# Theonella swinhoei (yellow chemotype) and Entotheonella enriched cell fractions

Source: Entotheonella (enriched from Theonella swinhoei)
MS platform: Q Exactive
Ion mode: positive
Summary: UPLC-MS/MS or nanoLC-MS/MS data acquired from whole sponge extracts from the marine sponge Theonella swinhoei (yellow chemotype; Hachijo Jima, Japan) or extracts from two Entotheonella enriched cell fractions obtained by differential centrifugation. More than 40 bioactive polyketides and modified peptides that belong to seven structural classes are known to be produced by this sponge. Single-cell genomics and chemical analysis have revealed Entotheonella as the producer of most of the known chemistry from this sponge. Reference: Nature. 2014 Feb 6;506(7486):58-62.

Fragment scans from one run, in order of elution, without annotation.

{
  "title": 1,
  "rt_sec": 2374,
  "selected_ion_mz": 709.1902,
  "data": {"149.0234": 0.15,"157.1224": 0.13,"175.1330": 0.29,"233.1745": 0.14,"247.2417": 0.05,"282.2790": 0.10,"301.1412": 0.06,"320.2558": 1.00,"321.2594": 0.14,"353.2108": 0.05,"353.2657": 0.06,"354.2087": 0.16,"359.0280": 0.06,"367.2804": 0.05,"379.2815": 0.13,"413.2660": 0.09,"427.3621": 0.07,"592.4387": 0.15}
}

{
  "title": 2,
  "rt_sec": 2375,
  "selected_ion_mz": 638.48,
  "data": {"147.1169": 0.07,"157.1223": 0.06,"175.1329": 0.17,"233.1747": 0.08,"239.0464": 0.07,"320.2558": 0.18,"337.0233": 0.48,"338.0268": 0.07,"393.0860": 0.47,"394.0893": 0.10,"469.1173": 0.29,"470.1199": 0.09,"525.1802": 1.00,"526.1835": 0.32,"527.1881": 0.06,"581.2427": 0.83,"582.2465": 0.31,"583.2488": 0.07}
}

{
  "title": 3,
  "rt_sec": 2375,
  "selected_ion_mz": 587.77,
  "data": {"149.0232": 0.05,"157.1224": 0.07,"175.1330": 0.12,"233.1746": 0.04,"256.2630": 0.05,"282.2787": 0.03,"304.2608": 1.00,"305.2642": 0.31,"306.2706": 0.07,"307.2243": 0.04}
}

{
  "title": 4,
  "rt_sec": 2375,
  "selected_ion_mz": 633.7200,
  "data": {"157.1224": 0.08,"171.1380": 0.11,"175.1329": 0.19,"227.2006": 0.16,"233.1747": 0.07,"304.2609": 0.36,"305.2642": 0.06,"351.2861": 0.04,"353.2654": 1.00,"353.3030": 0.21,"354.2686": 0.18,"354.3066": 0.04,"416.1475": 0.02}
}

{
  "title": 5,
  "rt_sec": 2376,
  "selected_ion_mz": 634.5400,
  "data": {"133.0861": 0.04,"149.0235": 0.03,"157.1223": 0.09,"171.1380": 0.18,"175.1330": 0.28,"199.1695": 0.04,"227.2006": 0.23,"228.2033": 0.03,"233.1744": 0.10,"304.2608": 0.39,"305.2648": 0.08,"353.2651": 1.00,"353.3029": 0.29,"354.2683": 0.24,"354.3065": 0.06,"416.1483": 0.05,"525.1798": 0.06,"581.2416": 0.05}
}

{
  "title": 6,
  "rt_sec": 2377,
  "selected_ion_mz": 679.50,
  "data": {"149.0235": 0.05,"157.1224": 0.09,"171.1379": 0.80,"172.1413": 0.08,"175.1329": 0.22,"189.0159": 0.06,"199.1691": 0.05,"227.2004": 1.00,"228.2038": 0.16,"233.1746": 0.09,"239.2367": 0.05,"301.1407": 0.35,"302.1440": 0.05,"313.2733": 0.13,"314.2774": 0.04,"362.3028": 0.05,"399.2501": 0.16,"484.1705": 0.11}
}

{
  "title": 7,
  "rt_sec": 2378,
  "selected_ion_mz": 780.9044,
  "data": {"175.1330": 1.00,"227.2003": 0.17,"233.1747": 0.35,"285.0097": 0.14,"299.0613": 0.20,"301.1420": 0.15,"313.2737": 0.19,"320.2543": 0.14,"353.2652": 0.42,"355.0695": 0.19,"359.0283": 0.26,"367.2812": 0.31,"413.2668": 0.49,"447.2912": 0.20,"499.3378": 0.17,"621.4195": 0.20,"679.4608": 0.21,"737.5042": 0.23}
}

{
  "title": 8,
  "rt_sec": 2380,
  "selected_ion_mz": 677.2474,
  "data": {"199.1694": 0.03,"227.2005": 1.00,"233.1746": 0.23,"239.2376": 0.04,"284.2944": 0.14,"285.2977": 0.08,"291.2157": 0.05,"309.2284": 0.03,"313.2736": 0.14,"362.3027": 0.03,"389.2521": 0.04,"411.1428": 0.03,"430.2168": 0.03,"447.2921": 0.05,"484.1708": 0.13,"505.3366": 0.04,"563.3792": 0.04,"621.4189": 0.05}
}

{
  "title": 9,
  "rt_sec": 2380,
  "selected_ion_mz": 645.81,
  "data": {"149.0232": 0.41,"149.1329": 0.04,"157.1223": 0.48,"175.1330": 1.00,"176.1366": 0.06,"177.1638": 0.06,"233.1737": 0.31,"247.2421": 0.07,"261.2235": 0.05,"265.2519": 0.05,"282.2786": 0.17,"291.2159": 0.07,"304.2612": 0.05,"327.2889": 0.05,"365.3037": 0.06,"447.2896": 0.04,"542.6467": 0.04,"621.4146": 0.07}
}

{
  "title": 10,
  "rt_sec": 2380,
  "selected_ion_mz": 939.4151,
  "data": {"72.0452": 1.00,"87.0447": 0.05,"88.0221": 0.33,"139.0213": 0.09,"149.0233": 0.10,"193.0683": 0.10,"195.0838": 0.57,"196.0874": 0.07,"266.1208": 0.17,"358.1471": 0.06,"358.1952": 0.14,"389.1599": 0.20,"390.1649": 0.08,"416.1467": 0.14,"417.1516": 0.08,"429.2329": 0.81,"430.2357": 0.23,"431.2295": 0.06}
}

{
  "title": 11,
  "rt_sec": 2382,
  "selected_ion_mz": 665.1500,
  "data": {"149.0234": 0.11,"157.1223": 0.41,"159.1379": 0.09,"173.1175": 0.05,"175.1329": 1.00,"176.1362": 0.10,"233.1745": 0.43,"234.1780": 0.05,"251.1842": 0.05,"291.2161": 0.07,"304.2608": 0.05,"309.2266": 0.05,"320.2561": 0.09,"354.2094": 0.15,"359.0280": 0.18,"413.2632": 0.05,"447.2908": 0.05,"592.4404": 0.06}
}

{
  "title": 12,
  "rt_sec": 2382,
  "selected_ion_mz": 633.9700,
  "data": {"133.0863": 0.03,"149.0234": 0.05,"157.1224": 0.08,"159.1379": 0.03,"171.1379": 0.18,"175.1330": 0.23,"199.1694": 0.05,"227.2007": 0.25,"233.1749": 0.09,"304.2608": 0.34,"305.2646": 0.06,"320.2553": 0.03,"351.2870": 0.03,"353.2652": 1.00,"353.3030": 0.26,"354.2685": 0.19,"354.3064": 0.05,"416.1455": 0.05}
}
